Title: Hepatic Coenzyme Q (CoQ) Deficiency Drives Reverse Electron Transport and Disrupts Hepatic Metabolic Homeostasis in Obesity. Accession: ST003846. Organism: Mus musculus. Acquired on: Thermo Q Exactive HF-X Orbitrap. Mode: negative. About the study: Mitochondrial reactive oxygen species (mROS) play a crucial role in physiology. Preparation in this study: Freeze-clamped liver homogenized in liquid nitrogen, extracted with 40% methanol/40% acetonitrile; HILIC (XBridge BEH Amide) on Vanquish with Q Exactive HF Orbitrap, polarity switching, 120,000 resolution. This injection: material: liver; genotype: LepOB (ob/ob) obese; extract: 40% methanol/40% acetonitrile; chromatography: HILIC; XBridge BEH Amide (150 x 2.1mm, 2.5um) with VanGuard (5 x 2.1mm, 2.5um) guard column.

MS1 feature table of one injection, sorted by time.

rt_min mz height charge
5.08 139.916 1.4e4 -
5.08 773.060 1.3e4 -
5.10 521.033 1.3e5 -
5.10 123.957 1.1e5 -
5.10 124.057 8.4e4 -
5.10 558.980 6.6e4 -
5.10 123.667 4.9e4 -
5.10 124.350 4.7e4 -
5.10 626.063 1.4e4 -
5.10 940.044 1.2e4 -
5.12 411.984 1.0e5 -
5.12 646.049 6.3e4 -
5.12 624.067 6.1e4 -
5.12 771.065 5.0e4 -
5.12 124.084 4.5e4 -
5.12 749.083 3.1e4 -
5.12 918.061 2.0e4 -
5.12 896.079 2.0e4 -
5.12 223.933 2.0e4 -
5.12 348.986 1.7e4 -
5.12 874.098 1.6e4 -
5.12 128.002 1.5e4 -
5.12 413.980 1.4e4 -
5.14 346.990 1.4e5 -
5.14 123.984 1.0e5 -
5.14 123.986 3.2e4 -
5.14 272.003 2.0e4 -
5.14 640.984 1.6e4 -
5.16 428.993 6.5e4 -
5.16 124.023 3.9e4 -
5.16 304.980 2.7e4 -
5.16 487.142 2.1e4 -
5.16 210.960 1.8e4 -
5.16 439.986 1.7e4 -
5.16 266.019 1.7e4 -
5.16 173.119 1.4e4 -
5.18 352.122 1.3e5 -
5.18 222.135 1.3e5 1
5.18 364.000 1.2e5 1
5.18 124.083 8.5e4 -
5.18 88.040 5.9e4 -
5.18 239.986 4.1e4 -
5.18 246.003 3.4e4 -
5.18 321.989 3.3e4 -
5.18 236.971 3.3e4 -
5.18 510.996 2.8e4 -
5.18 141.109 2.4e4 -
5.18 131.046 2.2e4 -
5.18 376.969 1.5e4 -
5.21 180.924 1.4e5 -
5.21 334.082 1.4e5 -
5.21 220.996 1.4e5 -
5.21 235.974 1.0e5 -
5.21 208.985 7.5e4 -
5.21 119.976 5.7e4 -
5.21 182.922 4.0e4 -
5.21 95.980 3.7e4 -
5.21 446.003 3.5e4 -
5.21 328.006 2.8e4 -
5.21 99.926 2.7e4 -
5.21 403.992 2.2e4 -
5.21 311.975 2.2e4 -
5.21 157.087 2.1e4 -
5.21 118.926 1.9e4 -
5.21 181.966 1.7e4 -
5.21 163.025 1.6e4 -
5.21 151.018 1.5e4 -
5.21 528.006 1.4e4 -
5.23 374.992 1.1e5 1
5.23 173.958 8.8e4 1
5.23 196.994 6.2e4 -
5.23 232.925 4.5e4 -
5.23 141.047 4.1e4 -
5.23 208.935 3.8e4 -
5.23 226.997 3.1e4 -
5.23 254.961 2.1e4 -
5.23 155.947 2.0e4 -
5.23 175.996 1.9e4 -
5.23 180.813 1.9e4 -
5.23 96.970 1.9e4 -
5.23 269.964 1.4e4 -
5.25 256.996 8.6e4 -
5.25 146.046 6.0e4 -
5.25 232.979 5.9e4 -
5.25 158.909 3.4e4 -
5.25 176.984 3.0e4 -
5.27 245.043 5.0e4 -
5.27 140.987 4.3e4 -
5.27 158.119 2.9e4 -
5.27 456.995 2.8e4 -
5.27 203.023 2.7e4 -
5.27 134.895 2.2e4 -
5.27 332.982 2.0e4 -
5.27 216.946 2.0e4 -
5.27 132.841 1.7e4 -
5.27 247.040 1.7e4 -
5.27 173.057 1.6e4 -
5.27 209.067 1.6e4 -
5.27 240.964 1.6e4 -
5.27 272.062 1.5e4 -
5.27 414.985 1.4e4 -
5.27 262.130 1.4e4 -
5.29 181.010 7.1e4 -
5.29 146.082 4.9e4 -
5.29 143.916 4.1e4 -
5.29 142.999 2.4e4 -
5.29 96.977 2.3e4 -
5.29 422.998 1.7e4 -
5.29 362.960 1.7e4 -
5.29 498.984 1.5e4 -
5.29 486.974 1.4e4 -
5.31 338.999 6.1e4 -
5.31 204.971 3.9e4 -
5.31 195.906 3.7e4 -
5.31 182.922 3.5e4 -
5.31 236.953 3.5e4 -
5.31 116.973 3.2e4 -
5.31 421.002 3.1e4 -
5.31 322.967 3.0e4 -
5.31 142.996 2.6e4 -
5.31 404.971 2.3e4 -
5.31 286.974 2.3e4 -
5.31 270.943 2.0e4 -
5.31 192.912 1.5e4 -
5.31 146.966 1.5e4 -
5.31 416.981 1.2e4 -
5.33 196.902 2.6e4 -
5.33 99.972 2.2e4 -
5.33 236.916 1.6e4 -
5.36 176.949 9.9e4 -
5.36 176.818 4.8e4 -
5.36 102.056 2.4e4 -
5.36 158.993 2.3e4 -
5.36 141.078 2.3e4 -
5.36 184.059 1.6e4 -
5.38 274.061 1.4e5 -
5.38 234.762 1.3e5 -
5.38 182.955 8.1e4 -
5.38 128.072 7.6e4 -
5.38 356.064 6.4e4 -
5.38 139.051 6.4e4 -
5.38 280.078 6.3e4 -
5.38 140.986 4.9e4 -
5.38 236.950 3.6e4 -
5.38 159.887 3.5e4 -
5.38 304.901 3.2e4 -
5.38 438.067 3.2e4 -
5.38 139.916 3.1e4 -
5.38 216.944 2.4e4 -
5.38 181.917 2.3e4 -
5.38 362.081 2.2e4 -
5.38 261.979 1.7e4 -
5.38 340.994 1.7e4 -
5.38 538.997 1.3e4 -
5.40 230.766 1.4e5 -
5.40 114.920 1.1e5 -
5.40 160.908 9.8e4 -
5.40 137.918 7.7e4 -
5.40 213.970 6.6e4 1
5.40 105.019 6.3e4 -
5.40 236.759 4.6e4 -
5.40 202.026 2.5e4 -
5.40 302.903 2.4e4 -
5.40 139.915 2.0e4 -
5.40 173.082 1.9e4 -
5.40 140.957 1.8e4 -
5.40 194.875 1.6e4 -
5.40 306.899 1.3e4 -
5.40 303.233 1.3e4 -
5.42 300.010 4.4e4 -
5.42 261.029 4.1e4 -
5.42 163.061 3.4e4 -
5.42 134.779 1.6e4 -
5.42 132.952 1.6e4 -
5.42 132.784 1.6e4 -
5.42 129.889 1.4e4 -
5.42 141.913 1.3e4 -
5.44 225.796 1.3e5 -
5.44 276.955 1.3e5 -
5.44 304.071 1.3e5 1
5.44 84.009 1.2e5 -
5.44 269.088 9.4e4 -
5.44 278.953 8.1e4 -
5.44 419.049 5.4e4 1
5.44 136.967 5.1e4 -
5.44 300.999 4.5e4 -
5.44 501.052 4.0e4 -
5.44 178.925 3.9e4 -
5.44 302.998 3.7e4 -
5.44 179.187 3.6e4 -
5.44 403.084 3.5e4 -
5.44 227.794 3.4e4 -
5.44 252.066 3.2e4 -
5.44 91.029 3.1e4 -
5.44 114.902 3.0e4 -
5.44 367.136 3.0e4 -
5.44 140.925 2.8e4 -
5.44 117.056 2.3e4 -
5.44 281.070 1.9e4 -
5.44 157.051 1.7e4 -
5.44 89.070 1.7e4 -
5.44 88.978 1.6e4 -
5.44 205.053 1.6e4 -
5.44 179.650 1.4e4 -
5.44 112.958 1.4e4 -
5.44 136.991 1.4e4 -
5.44 125.007 1.2e4 -
5.46 196.073 8.7e4 -
5.46 155.046 7.5e4 -
5.46 283.069 4.2e4 -
5.46 203.835 2.5e4 -
5.46 235.020 2.5e4 -
5.46 188.972 2.5e4 -
5.46 293.971 2.1e4 -
5.46 280.950 2.0e4 -
5.46 160.977 1.9e4 -
5.46 215.090 1.6e4 -
5.46 145.062 1.5e4 -
5.46 216.827 1.5e4 -
5.46 113.003 1.4e4 -
5.46 201.113 1.4e4 -
5.46 113.090 1.4e4 -
5.46 179.189 1.3e4 -
5.46 208.065 1.2e4 -
5.46 70.981 1.2e4 -
5.48 129.056 3.2e4 -
5.48 117.019 2.4e4 -
5.48 145.039 1.9e4 -
5.48 238.985 1.7e4 -
5.48 308.099 1.5e4 -
5.48 252.945 1.5e4 -
5.48 221.999 1.2e4 -
5.50 513.665 5.2e4 -
5.50 112.986 3.4e4 -
5.50 287.052 2.5e4 -
5.50 111.009 2.2e4 -
5.50 259.029 2.1e4 -
5.50 283.041 2.0e4 -
5.50 178.970 1.9e4 -
5.50 441.030 1.9e4 -
5.50 414.096 1.6e4 -
5.50 397.067 1.5e4 -
5.50 314.971 1.5e4 -
5.50 306.027 1.4e4 -
5.50 270.091 1.3e4 -
5.50 244.807 1.3e4 -
5.50 310.733 1.3e4 -
5.50 111.020 1.2e4 -
5.52 321.080 1.5e5 1
5.52 99.009 9.4e4 -
5.52 218.033 9.1e4 1
5.52 219.007 7.3e4 -
5.52 229.003 5.8e4 -
5.52 201.038 4.6e4 -
5.52 99.045 4.3e4 -
5.52 279.233 3.1e4 -
5.52 495.035 2.9e4 -
5.52 563.129 1.9e4 -
5.52 133.014 1.7e4 -
5.52 243.049 1.6e4 -
5.52 241.019 1.5e4 -
5.52 178.465 1.5e4 -
5.52 539.090 1.4e4 -
5.52 186.077 1.4e4 -
5.52 163.908 1.3e4 -
5.54 153.017 1.2e5 -
5.54 83.014 1.2e5 -
5.54 261.059 8.5e4 -
5.54 115.040 7.9e4 -
5.54 97.030 7.5e4 -
5.54 75.009 7.5e4 -
5.54 103.040 7.4e4 -
5.54 337.046 6.8e4 1
5.54 195.051 5.2e4 -
5.54 299.099 4.3e4 -
5.54 225.062 4.1e4 -
5.54 107.035 3.9e4 -
5.54 547.169 3.9e4 -
5.54 112.017 3.1e4 -
5.54 277.024 3.1e4 -
5.54 221.012 3.0e4 -
5.54 171.028 2.5e4 -
5.54 92.977 2.5e4 -
5.54 81.035 2.3e4 -
5.54 128.918 2.2e4 -
5.54 205.833 2.0e4 -
5.54 253.217 1.9e4 -
5.54 403.072 1.6e4 -
5.54 171.066 1.5e4 -
5.54 187.061 1.5e4 -
5.54 337.054 1.3e4 -
5.54 137.987 1.2e4 -
5.56 500.657 6.4e4 -
5.56 343.062 2.7e4 -
5.56 441.123 1.8e4 -
5.56 381.102 1.7e4 -
5.56 133.051 1.5e4 -
5.56 303.233 1.3e4 -
5.59 221.067 9.5e4 -
5.59 315.093 6.1e4 -
5.59 116.918 5.0e4 -
5.59 202.988 3.6e4 -
5.59 320.988 3.4e4 -
5.59 402.991 1.8e4 -
5.59 247.014 1.7e4 -
5.59 253.057 1.6e4 -
5.59 411.123 1.4e4 -
5.61 294.120 1.1e5 -
5.61 88.041 1.1e5 -
5.61 165.041 1.1e5 -
5.61 131.046 9.7e4 -
5.61 191.020 7.3e4 -
5.61 147.030 6.5e4 -
5.61 127.001 6.0e4 -
5.61 145.051 4.6e4 -
5.61 387.026 4.5e4 -
5.61 272.045 2.7e4 -
5.61 132.896 2.7e4 -
5.61 159.066 2.6e4 -
5.61 424.032 2.5e4 -
5.61 354.048 2.3e4 -
5.61 177.041 2.2e4 -
5.61 180.942 1.8e4 -
5.61 577.038 1.8e4 -
5.61 224.993 1.6e4 -
5.61 180.813 1.5e4 -
5.61 173.009 1.5e4 -
5.61 145.014 1.4e4 -
5.61 301.011 1.4e4 -
5.61 204.968 1.3e4 -
5.63 196.059 6.6e4 -
5.63 141.047 4.0e4 -
5.63 487.650 2.2e4 -
5.63 278.982 1.3e4 -
5.63 278.062 1.3e4 -
5.63 545.015 1.2e4 -
5.65 154.948 1.2e5 -
5.67 83.025 5.3e4 -
5.67 158.939 4.3e4 -
5.67 173.057 1.9e4 -
5.67 226.997 1.7e4 -
5.70 228.081 1.4e5 -
5.70 98.007 1.3e5 -
5.70 174.954 8.7e4 -
5.70 114.936 5.4e4 -
5.70 232.979 4.3e4 -
5.70 126.905 3.8e4 -
5.70 165.019 3.6e4 -
5.70 486.642 2.9e4 -
5.70 272.993 2.7e4 -
5.70 134.895 2.5e4 -
5.70 310.085 2.4e4 -
5.70 190.990 2.2e4 -
5.70 169.008 2.0e4 -
5.70 116.935 2.0e4 -
5.70 422.997 1.5e4 -
5.70 386.071 1.3e4 -
5.73 196.995 5.8e4 -
5.75 173.958 5.9e4 1
5.75 208.935 2.9e4 -
5.75 96.970 1.7e4 -
5.75 155.947 1.5e4 -
5.77 117.929 6.2e4 -
5.77 195.906 4.4e4 1
5.77 263.013 4.0e4 -
5.77 421.002 3.4e4 -
5.77 345.016 3.4e4 -
5.77 232.925 3.3e4 -
5.77 114.934 3.1e4 -
5.77 146.909 3.0e4 -
5.77 362.960 2.7e4 -
5.77 272.883 2.1e4 -
5.77 486.974 2.1e4 -
5.77 368.977 2.0e4 -
5.77 188.940 1.7e4 -
5.77 234.921 1.6e4 -
5.77 118.927 1.6e4 -
5.77 192.912 1.5e4 -
5.77 162.960 1.4e4 -
5.77 346.929 1.3e4 -
5.77 428.932 1.2e4 -
5.77 156.943 1.2e4 -
5.80 176.949 1.3e5 -
5.80 381.009 1.3e5 1
5.80 256.996 1.1e5 -
5.80 246.981 1.0e5 1
5.80 181.010 1.0e5 -
5.80 103.957 8.8e4 -
5.80 234.976 8.7e4 -
5.80 76.970 8.7e4 -
5.80 112.923 8.4e4 -
5.80 178.945 8.3e4 -
5.80 338.999 7.9e4 1
5.80 245.845 7.5e4 -
5.80 247.843 7.2e4 -
5.80 204.971 7.0e4 -
5.80 116.973 5.2e4 -
5.80 78.966 5.2e4 -
5.80 328.984 4.5e4 -
5.80 463.012 4.3e4 -
